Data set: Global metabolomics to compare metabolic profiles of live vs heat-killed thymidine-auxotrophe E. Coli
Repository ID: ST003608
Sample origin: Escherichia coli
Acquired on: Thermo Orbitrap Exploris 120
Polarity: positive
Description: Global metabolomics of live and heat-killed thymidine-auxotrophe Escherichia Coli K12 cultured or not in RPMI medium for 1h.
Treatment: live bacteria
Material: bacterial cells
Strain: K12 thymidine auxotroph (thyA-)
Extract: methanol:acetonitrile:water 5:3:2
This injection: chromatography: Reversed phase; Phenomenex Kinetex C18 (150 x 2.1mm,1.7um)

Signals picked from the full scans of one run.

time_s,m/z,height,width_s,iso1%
157,427.246,4.0e4,2,-
157,643.293,3.9e4,3,-
157,559.518,3.9e4,15,-
157,194.118,3.7e4,20,-
157,159.969,3.3e4,1,-
158,688.492,6.1e5,15,-
158,468.390,3.3e5,2,24
158,473.345,7.3e4,2,-
158,638.338,6.9e4,2,-
158,608.429,3.7e4,5,-
158,114.092,3.3e4,25,-
158,537.536,3.2e4,8,-
158,424.363,2.7e5,2,22
158,710.474,2.1e5,16,49
158,380.277,5.2e4,4,-
158,697.654,3.4e4,33,-
158,105.954,3.3e4,18,-
158,429.319,1.2e5,2,-
158,363.311,6.2e4,2,-
158,220.866,6.1e4,42,-
158,470.351,3.6e4,4,-
158,380.337,2.0e5,2,27
158,112.520,1.2e5,1,-
159,801.553,2.8e5,3,50
159,385.293,1.3e5,2,-
159,822.483,5.3e4,3,-
159,336.311,1.6e5,2,-
159,341.266,1.5e5,2,17
159,319.284,9.2e4,2,-
159,135.079,5.4e4,6,-
159,374.303,5.4e4,2,-
159,333.146,4.5e4,4,-
159,352.321,3.8e4,3,-
159,311.164,1.1e5,4,26
159,576.466,7.2e4,4,40
159,219.174,3.3e4,3,-
159,155.118,3.2e4,3,-
160,714.214,3.5e4,10,-
160,553.390,5.1e5,5,36
160,531.408,3.4e5,5,-
160,110.522,1.0e5,3,-
160,114.017,7.4e4,19,-
160,278.824,4.2e4,33,-
160,446.810,3.5e4,30,-
160,119.528,3.2e4,2,-
160,300.290,4.5e4,2,-
161,297.240,1.2e5,2,-
161,608.393,8.7e4,4,-
161,296.866,8.6e4,31,-
161,200.164,5.1e4,2,-
161,630.375,4.2e4,2,-
161,230.894,4.0e4,46,-
161,133.033,3.7e4,5,-
161,532.411,1.2e5,5,-
161,298.882,4.6e4,23,-
161,312.326,3.2e4,4,-
161,402.321,5.4e4,2,-
161,110.522,1.2e5,1,-
161,378.822,4.6e4,29,-
161,609.396,3.3e4,3,-
162,407.277,5.6e4,2,-
162,142.134,3.3e4,4,-
162,175.098,9.3e4,3,-
162,134.071,5.7e4,5,-
162,72.081,4.2e4,8,-
162,147.067,3.9e4,2,-
162,183.124,3.2e4,7,-
162,110.522,1.2e5,1,-
162,257.168,3.6e4,33,-
163,133.033,4.1e4,4,-
163,113.071,1.1e6,14,-
163,99.055,9.4e5,7,3
163,216.151,3.7e4,1,-
163,304.300,3.4e4,12,-
163,208.119,3.3e4,6,-
163,570.458,7.7e4,3,-
163,656.427,3.7e4,12,-
163,112.520,1.4e5,5,-
163,526.432,9.8e4,4,-
163,634.445,9.5e4,11,-
163,159.969,5.5e4,7,-
163,183.988,4.1e4,6,-
163,384.836,4.0e4,31,-
164,156.991,7.2e4,28,-
164,211.946,3.9e4,37,-
164,96.056,4.8e4,19,-
164,163.907,4.6e4,28,-
164,376.878,3.5e4,26,-
164,482.405,1.3e5,4,30
164,388.394,5.6e4,6,-
164,364.854,4.9e4,23,-
164,143.981,3.4e4,24,-
164,129.066,1.7e5,7,-
164,377.326,3.8e4,6,-
164,126.066,3.6e4,6,-
164,487.361,3.6e4,3,-
165,438.379,1.5e5,4,28
165,112.520,1.3e5,1,-
165,443.334,5.9e4,5,-
165,399.308,5.7e4,7,-
165,100.063,4.3e4,9,-
165,82.048,4.0e4,18,-
165,658.511,3.9e4,1,-
165,85.040,3.8e4,14,-
165,395.356,3.2e4,3,-
165,90.977,6.3e5,12,-
165,366.849,3.2e4,34,-
165,184.889,1.6e5,51,-
165,342.773,4.3e4,28,-
165,183.988,4.0e4,3,-
165,635.448,3.5e4,12,-
166,350.327,1.2e5,6,-
166,614.484,4.4e4,6,-
166,89.008,4.3e4,13,-
166,394.353,1.4e5,4,-
166,112.520,1.3e5,1,-
166,355.282,1.0e5,4,20
166,270.316,4.8e4,14,-
166,98.014,4.8e4,16,-
166,244.845,3.9e4,39,-
166,162.907,3.3e5,59,-
166,425.287,5.9e4,2,-
166,420.332,4.4e4,2,-
166,132.035,9.1e4,25,-
166,311.126,6.5e4,4,-
166,120.026,5.2e4,20,-
167,306.895,1.5e5,41,-
167,183.988,4.4e4,3,-
167,75.100,3.2e4,8,-
167,175.098,8.3e4,1,-
167,197.103,3.4e4,14,-
167,554.176,8.8e5,2,40
167,559.132,3.1e5,2,42
167,698.521,1.0e5,3,33
167,582.207,6.2e4,2,-
167,625.410,5.3e4,3,-
167,121.064,5.3e4,10,-
167,519.139,4.6e4,1,-
167,100.014,3.8e4,3,-
167,135.079,3.8e4,3,-
167,111.075,3.4e4,11,-
167,721.646,3.3e4,6,-
168,371.101,2.3e5,2,21
168,647.392,2.2e5,3,43
168,670.468,1.5e5,4,46
168,693.448,1.2e5,4,52
168,172.115,8.2e4,3,-
168,537.150,7.6e4,2,-
168,239.149,4.5e4,36,-
168,698.256,3.9e4,34,-
168,311.256,3.6e4,5,-
168,202.078,1.0e6,40,-
168,642.437,5.9e5,4,41
168,207.018,2.6e5,43,-
168,141.983,1.8e5,48,-
168,361.234,1.5e5,2,-
168,209.013,9.9e4,32,-
168,442.870,4.8e4,33,-
168,90.977,6.0e5,12,-
168,238.907,1.1e5,40,-
168,383.216,7.7e4,2,-
168,240.903,5.1e4,35,-
168,185.983,3.9e4,31,-
168,176.952,3.3e4,29,-
168,167.154,3.5e4,7,-
168,371.822,3.2e4,11,-
168,101.509,3.2e4,2,-
169,644.443,5.3e4,4,-
169,282.910,4.1e4,14,-
169,610.184,4.6e5,13,49
169,703.476,1.6e5,3,43
169,297.290,4.0e4,2,-
169,184.002,5.0e4,21,-
169,163.991,3.3e4,9,-
169,215.983,3.2e4,24,-
170,154.990,3.8e5,10,-
170,91.505,1.4e5,23,-
170,185.989,8.4e4,65,-
170,180.990,7.9e4,13,-
170,86.080,7.0e4,5,-
170,101.108,4.3e4,19,-
170,145.954,4.2e4,33,-
170,168.919,3.5e4,16,-
170,89.507,7.6e5,13,-
170,130.533,1.5e5,11,-
170,112.520,1.4e5,4,-
170,200.972,8.9e4,23,-
170,362.853,5.9e4,12,-
170,333.300,5.8e4,2,-
170,298.862,5.8e4,29,-
170,430.840,4.7e4,11,-
170,390.284,3.8e4,13,-
170,614.179,3.5e4,4,-
170,413.885,3.4e4,35,-
170,621.347,2.0e5,4,42
170,643.329,1.4e5,4,38
170,583.578,4.8e4,22,-
171,660.460,5.1e4,7,-
171,195.993,4.1e4,21,-
171,164.101,4.0e4,26,-
171,206.104,3.8e4,12,-
171,136.087,1.9e5,2,-
171,202.109,1.1e5,4,-
171,175.098,1.0e5,4,-
171,194.140,8.8e4,3,-
171,206.140,7.5e4,5,-
171,180.124,7.0e4,3,-
171,220.156,4.1e4,5,-
171,193.145,4.5e4,3,-
171,411.119,3.7e4,7,-
171,215.104,3.5e4,2,-
171,401.090,3.4e4,3,-
171,98.512,9.4e5,9,-
171,216.923,8.6e5,4,-
171,110.522,2.4e5,12,-
171,100.510,1.8e5,26,-
171,114.128,1.4e5,84,-
171,294.866,1.1e5,12,-
171,308.890,6.9e4,31,-
171,97.515,5.2e4,10,-
171,90.008,4.7e4,8,-
171,477.358,3.4e4,2,-
172,282.279,8.5e5,2,16
172,109.023,1.6e5,13,-
172,172.956,1.5e5,11,-
172,226.012,1.4e5,61,-
172,343.131,1.4e5,5,18
172,228.008,6.6e4,41,-
172,99.014,4.8e4,4,-
172,88.509,4.6e4,10,-
172,354.932,4.4e4,15,-
172,565.426,3.9e4,20,-
172,75.100,3.8e4,8,-
172,666.405,3.4e4,3,-
172,167.129,2.2e5,1,-
172,112.520,1.4e5,4,-
172,155.129,1.3e5,1,-
172,140.118,1.1e5,4,-
172,152.118,1.1e5,2,-
172,131.082,9.9e4,4,-
172,169.145,9.5e4,5,-
172,114.103,8.3e4,4,-
172,125.107,6.1e4,5,-
172,208.156,6.0e4,6,-
172,196.156,5.2e4,6,-
172,142.134,5.0e4,3,-
172,96.068,4.7e4,15,-
172,135.079,4.7e4,2,-
172,193.108,4.1e4,13,-
172,208.119,3.6e4,2,-
172,162.103,3.4e4,12,-
172,235.167,3.3e4,10,-
172,100.063,3.3e4,4,-
172,130.098,3.2e4,6,-
172,126.103,5.5e5,1,9
172,101.071,5.2e5,1,-
172,128.118,5.1e5,1,6
172,97.076,4.7e5,1,-
172,112.087,3.4e5,1,-
172,132.531,2.9e5,46,-
172,111.092,2.6e5,1,-
172,87.092,2.4e5,1,-
172,138.103,2.1e5,1,-
172,113.964,1.4e5,15,-
172,142.098,1.0e5,3,-
172,113.107,9.1e4,6,-
172,369.384,4.8e4,24,-
172,181.014,4.2e4,31,-
172,284.837,4.2e4,11,-
172,138.995,3.7e4,13,-
172,194.118,3.5e4,5,-
173,159.969,8.7e4,11,-
173,205.017,8.7e4,11,-
173,280.097,5.7e4,29,-
173,123.092,3.6e4,5,-
173,221.994,3.2e4,19,-
173,186.981,6.2e5,54,-
173,88.112,6.0e5,38,4
173,141.959,3.0e5,14,-
173,304.894,2.0e5,12,-
173,140.996,1.4e5,65,-
173,178.991,4.0e4,16,-
173,224.992,3.9e4,29,-
173,464.431,3.4e4,4,-
173,139.988,4.1e5,66,-
173,143.959,1.1e5,63,-
173,188.979,9.7e4,55,-
173,183.988,7.1e4,7,-
173,181.988,6.7e4,16,-
173,174.953,4.2e4,15,-
173,158.986,3.1e4,22,-
174,187.984,3.9e4,48,-
174,232.182,3.2e4,1,-
174,209.946,8.2e4,13,-
174,102.092,7.3e4,74,-
174,222.954,4.1e4,25,-
174,174.957,8.5e4,29,-
174,70.048,3.3e4,28,-
174,469.329,6.1e4,5,-
174,243.136,4.2e4,2,-
175,175.098,1.3e5,1,-
175,447.347,5.2e4,6,-
175,174.090,3.6e4,6,-
175,203.104,4.0e4,2,-
175,760.578,3.3e4,1,-
175,354.337,4.7e4,1,-
175,432.841,4.2e4,33,-
175,216.923,8.3e5,5,-
175,142.991,6.5e4,48,-
175,376.319,6.3e4,2,-
175,161.970,5.4e4,28,-
175,716.552,4.5e4,2,-
175,286.837,4.3e4,23,-
176,99.512,5.3e5,20,-
176,165.991,6.3e4,26,-
176,420.405,3.9e4,3,-
176,408.308,6.9e5,2,24
176,226.180,5.3e5,2,16
176,228.196,3.3e5,2,-
176,209.154,1.6e5,2,-
176,431.384,1.2e5,2,32
176,198.185,7.1e4,2,-
176,250.178,4.7e4,2,-
176,454.364,3.6e4,2,-
176,209.177,3.4e4,2,-
176,115.964,3.4e4,25,-
176,244.191,1.2e5,2,-
176,208.170,8.3e4,2,-
176,173.132,6.2e4,2,-
176,191.143,5.6e4,2,-
176,424.282,3.2e4,1,-
177,202.078,9.7e5,1,-
177,672.526,6.1e4,2,-
177,133.530,5.6e4,22,-
177,727.526,4.5e4,6,-
177,328.321,8.1e4,4,-
177,636.424,4.9e4,5,-
177,99.014,4.8e4,4,-
177,164.120,3.2e4,11,-
177,628.500,9.4e4,2,52
177,174.077,3.4e4,5,-
178,175.098,1.0e5,2,-
178,169.108,3.9e4,14,-
178,577.949,3.4e4,8,-
178,584.473,1.6e5,2,38
178,112.520,1.3e5,3,-
178,288.834,3.3e4,16,-
179,214.109,3.6e4,9,-
179,206.140,1.0e5,4,-
179,369.298,6.1e4,3,-
179,193.145,4.5e4,15,-
179,123.092,3.9e4,9,-
179,143.082,3.4e4,8,-
179,127.106,3.3e4,3,-
179,142.061,3.2e4,13,-
179,540.447,1.7e5,2,26
180,228.196,6.8e5,2,15
180,244.191,3.9e5,2,13
180,209.154,1.3e5,2,-
180,173.132,5.3e4,2,-
180,250.178,4.1e4,2,-
180,202.078,9.9e5,7,-
180,431.384,7.6e4,2,-
180,577.447,5.7e4,8,-
180,198.185,5.2e4,3,-
180,216.923,9.0e5,6,-
180,496.421,1.6e5,2,34
180,501.376,3.9e4,2,-
180,138.907,3.8e4,9,-
181,174.090,3.8e4,5,-
181,85.040,3.7e4,7,-
181,214.109,3.4e4,4,-
181,878.578,3.2e4,2,-
181,452.395,1.6e5,2,22
181,457.350,6.4e4,2,-
181,408.368,1.3e5,2,30
181,413.324,7.1e4,2,-
181,345.898,3.4e4,27,-
181,624.848,3.2e4,14,-
182,175.098,9.2e4,2,-
182,364.342,7.9e4,2,-
183,393.206,2.9e5,2,19
183,640.195,2.0e5,8,53
183,90.977,6.4e5,8,-
183,415.188,1.2e5,2,23
183,586.431,3.1e4,8,-
184,357.147,3.2e5,6,19
184,140.068,8.8e4,5,-
184,415.106,8.6e4,6,-
184,395.220,6.4e4,2,-
184,645.151,3.9e4,6,45
184,398.174,3.8e4,4,-
184,427.267,3.5e4,8,-
184,525.060,3.5e4,5,-
184,467.205,6.5e4,2,35
184,493.122,5.9e4,3,-
184,566.176,9.3e4,4,-
184,549.150,3.4e4,3,-
184,258.146,3.2e4,2,-
185,353.230,3.5e4,6,-
